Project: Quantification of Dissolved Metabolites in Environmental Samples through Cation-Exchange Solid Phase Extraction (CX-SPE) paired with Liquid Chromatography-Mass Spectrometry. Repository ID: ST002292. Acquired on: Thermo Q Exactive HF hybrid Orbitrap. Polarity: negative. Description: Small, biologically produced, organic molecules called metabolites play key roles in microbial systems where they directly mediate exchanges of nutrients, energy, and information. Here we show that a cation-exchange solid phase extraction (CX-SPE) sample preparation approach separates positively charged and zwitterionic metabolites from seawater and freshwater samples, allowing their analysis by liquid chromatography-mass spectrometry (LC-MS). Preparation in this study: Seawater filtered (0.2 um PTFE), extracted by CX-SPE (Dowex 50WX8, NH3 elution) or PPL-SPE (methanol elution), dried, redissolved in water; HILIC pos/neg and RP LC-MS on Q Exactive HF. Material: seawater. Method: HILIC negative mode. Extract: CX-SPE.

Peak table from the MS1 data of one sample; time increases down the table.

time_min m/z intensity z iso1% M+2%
20.95 160.051 3.2e5 - - -
20.95 119.024 2.9e5 - - -
20.95 144.056 2.9e5 - - -
20.95 173.047 2.8e5 - - -
20.95 116.025 2.7e5 - - -
20.95 133.040 2.7e5 - - -
20.95 172.063 2.4e5 - - -
20.95 202.074 2.4e5 - - -
20.95 89.014 2.3e5 - - -
20.95 198.079 2.3e5 - - -
20.95 146.072 2.2e5 - - -
20.95 138.030 2.0e5 - - -
20.95 216.089 1.9e5 - - -
20.95 120.020 1.8e5 - - -
20.95 178.062 1.8e5 - - -
20.95 135.031 1.4e5 - - -
20.95 108.039 1.4e5 - - -
20.95 158.047 1.4e5 - - -
20.95 210.079 1.4e5 - - -
20.95 142.040 1.4e5 - - -
20.95 156.056 1.3e5 - - -
20.95 151.051 1.3e5 - - -
20.95 159.031 1.2e5 - - -
20.95 117.020 1.2e5 - - -
20.95 172.051 1.2e5 - - -
20.95 149.035 1.2e5 - - -
20.95 204.089 1.1e5 - - -
20.95 151.062 1.1e5 - - -
20.95 203.058 1.1e5 - - -
20.95 147.031 1.1e5 - - -
20.95 200.058 1.1e5 - - -
20.95 196.063 1.0e5 - - -
20.95 143.036 1.0e5 - - -
20.95 243.100 9.8e4 - - -
20.95 180.078 9.8e4 - - -
20.95 174.078 9.6e4 - - -
20.95 207.089 9.5e4 - - -
20.95 219.089 9.3e4 - - -
20.95 176.058 9.2e4 - - -
20.95 132.020 9.0e4 - - -
20.95 190.062 8.5e4 - - -
20.95 158.072 8.4e4 - - -
20.95 255.101 8.4e4 - - -
20.95 218.068 8.1e4 - - -
20.95 165.041 7.8e4 - - -
20.95 230.069 7.7e4 - - -
20.95 155.036 7.6e4 - - -
20.95 226.074 7.3e4 - - -
20.95 244.084 7.2e4 - - -
20.95 61.027 7.1e4 - - -
20.95 147.056 7.1e4 - - -
20.95 246.100 7.1e4 - - -
20.95 239.106 7.0e4 - - -
20.95 119.035 6.6e4 - - -
20.95 145.040 6.5e4 - - -
20.95 122.024 6.4e4 - - -
20.95 242.105 6.2e4 - - -
20.95 182.047 6.0e4 - - -
20.95 181.073 5.8e4 - - -
20.95 155.946 5.5e4 - - -
20.95 223.074 5.4e4 - - -
20.95 96.044 5.3e4 - - -
20.95 163.051 5.2e4 - - -
20.95 197.083 5.1e4 - - -
20.95 194.057 4.9e4 - - -
20.95 227.094 4.9e4 - - -
20.95 190.081 4.7e4 - - -
20.95 283.629 4.7e4 - - -
20.95 146.046 4.3e4 - - -
20.95 227.069 4.1e4 - - -
20.95 124.040 4.1e4 - - -
20.95 245.080 4.0e4 - - -
20.97 440.862 9.1e4 - - -
20.97 144.020 5.9e4 - - -
20.97 126.019 5.9e4 - - -
20.97 108.032 5.2e4 - - -
20.97 178.081 4.1e4 - - -
20.97 119.048 4.0e4 - - -
20.99 61.002 2.0e5 - - -
21.00 166.957 2.0e5 - - -
21.00 61.017 1.5e5 - - -
21.00 114.935 9.8e4 - - -
21.00 310.879 8.9e4 - - -
21.00 158.055 6.4e4 - - -
21.04 170.072 3.8e4 - - -
21.05 370.864 8.9e4 - - -
21.05 116.034 7.9e4 - - -
21.07 100.039 1.7e5 - - -
21.07 96.969 1.3e5 - - -
21.07 117.020 1.1e5 - - -
21.07 141.001 1.1e5 - - -
21.07 112.051 6.0e4 - - -
21.07 125.071 5.5e4 - - -
21.07 92.013 5.5e4 - - -
21.07 134.864 5.3e4 - - -
21.07 258.100 4.6e4 - - -
21.07 121.003 4.3e4 - - -
21.07 112.014 4.2e4 - - -
21.07 476.829 4.1e4 - - -
21.07 158.016 4.0e4 - - -
21.09 132.867 9.9e4 - - -
21.09 125.899 6.2e4 - - -
21.09 149.083 4.6e4 - - -
21.15 347.887 6.0e4 - - -
21.15 131.044 5.7e4 - - -
21.17 78.958 4.8e4 - - -
21.17 102.019 4.1e4 - - -
21.18 436.836 7.0e4 - - -
21.18 212.018 5.1e4 - - -
21.18 242.177 4.3e4 - - -
21.20 88.003 7.3e4 - - -
21.20 129.045 3.9e4 - - -
21.20 186.067 3.8e4 - - -
21.20 291.896 3.8e4 - - -
21.22 137.940 2.3e5 - - -
21.22 101.060 1.7e5 - - -
21.22 115.050 7.3e4 - - -
21.23 334.897 2.7e5 - - -
21.23 227.058 7.4e4 - - -
21.23 61.027 6.7e4 - - -
21.23 212.132 5.9e4 - - -
21.23 394.852 4.5e4 - - -
21.25 170.028 3.7e4 - - -
21.27 115.039 1.1e5 - - -
21.27 109.941 8.4e4 - - -
21.27 139.937 4.0e4 - - -
21.30 400.869 2.1e5 - - -
21.30 328.880 6.2e4 - - -
21.30 227.105 4.3e4 - - -
21.30 434.844 4.1e4 - - -
21.32 238.109 4.0e4 - - -
21.32 113.024 3.9e4 - - -
21.33 144.975 1.7e5 - - -
21.33 87.019 8.2e4 - - -
21.33 506.833 4.9e4 - - -
21.33 154.959 4.3e4 - - -
21.33 186.042 4.2e4 - - -
21.35 294.904 3.4e5 - - -
21.35 114.935 9.3e4 - - -
21.35 147.019 9.1e4 - - -
21.35 141.066 7.3e4 - - -
21.35 192.078 6.9e4 - - -
21.35 234.100 5.6e4 - - -
21.35 157.086 5.4e4 - - -
21.35 201.089 4.9e4 - - -
21.35 153.066 4.8e4 - - -
21.35 171.102 4.7e4 - - -
21.35 377.984 4.5e4 - - -
21.35 256.085 4.4e4 - - -
21.35 286.891 3.9e4 - - -
21.35 360.890 3.8e4 - - -
21.37 110.024 1.3e5 - - -
21.37 241.085 8.5e4 - - -
21.38 145.040 4.3e4 - - -
21.40 117.045 8.3e4 - - -
21.40 61.018 6.3e4 - - -
21.40 125.899 5.7e4 - - -
21.40 120.971 4.8e4 - - -
21.40 82.048 4.1e4 - - -
21.40 103.029 3.9e4 - - -
21.40 231.089 3.8e4 - - -
21.41 97.040 3.2e5 - - -
21.41 117.020 1.0e5 - - -
21.41 143.071 5.9e4 - - -
21.41 227.340 4.0e4 - - -
21.41 252.101 3.8e4 - - -
21.43 141.001 9.5e4 - - -
21.43 117.020 9.3e4 - - -
21.43 222.915 7.3e4 - - -
21.45 90.970 3.3e5 - - -
21.45 92.050 1.6e5 - - -
21.45 143.107 1.3e5 - - -
21.45 262.908 6.6e4 - - -
21.45 61.003 4.6e4 - - -
21.45 96.027 3.9e4 - - -
21.46 208.935 7.9e4 - - -
21.48 94.992 3.2e5 - - -
21.48 118.008 5.6e4 - - -
